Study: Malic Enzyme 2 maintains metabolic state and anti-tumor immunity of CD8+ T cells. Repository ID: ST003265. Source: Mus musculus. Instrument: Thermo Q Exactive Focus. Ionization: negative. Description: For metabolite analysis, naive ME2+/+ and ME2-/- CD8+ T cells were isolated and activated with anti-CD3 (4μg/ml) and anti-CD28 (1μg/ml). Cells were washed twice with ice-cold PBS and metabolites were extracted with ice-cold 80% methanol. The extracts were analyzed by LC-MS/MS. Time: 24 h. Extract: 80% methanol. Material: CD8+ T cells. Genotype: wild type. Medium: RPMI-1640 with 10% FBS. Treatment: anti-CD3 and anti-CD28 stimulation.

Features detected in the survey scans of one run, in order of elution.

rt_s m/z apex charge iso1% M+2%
1357 178.984 2.5e5 - - -
1358 154.948 2.2e6 - - -
1358 96.978 3.0e5 - - -
1362 75.009 1.4e6 - - -
1363 76.970 1.6e6 - - -
1365 75.009 1.5e6 1 4 -
1365 154.948 2.1e6 - - -
1365 115.040 8.7e5 - - -
1365 194.940 1.6e5 - - -
1366 236.993 1.2e6 - - -
1366 73.030 4.9e5 - - -
1367 121.030 1.1e6 - - -
1367 171.103 6.1e5 - - -
1367 138.020 4.3e5 - - -
1370 76.970 1.7e6 - - -
1370 194.940 1.6e5 - - -
1373 155.002 1.0e6 - - -
1374 121.030 1.0e6 - - -
1374 83.025 9.9e5 - - -
1374 72.993 4.4e5 - - -
1375 115.040 8.5e5 - - -
1375 194.982 1.6e5 - - -
1376 76.970 1.7e6 - - -
1376 179.038 3.1e5 - - -
1376 194.940 1.5e5 - - -
1377 113.036 1.5e5 - - -
1379 176.984 6.1e5 - - -
1380 173.958 6.8e5 - - -
1380 138.020 4.9e5 - - -
1380 194.940 1.7e5 - - -
1382 154.948 2.1e6 - - -
1383 115.040 8.8e5 - - -
1385 121.030 1.1e6 - - -
1385 98.025 9.1e5 - - -
1385 85.004 6.7e5 - - -
1385 72.993 4.0e5 - - -
1386 171.103 6.8e5 - - -
1386 76.970 1.6e6 - - -
1387 154.948 2.1e6 - - -
1387 96.970 7.5e5 - - -
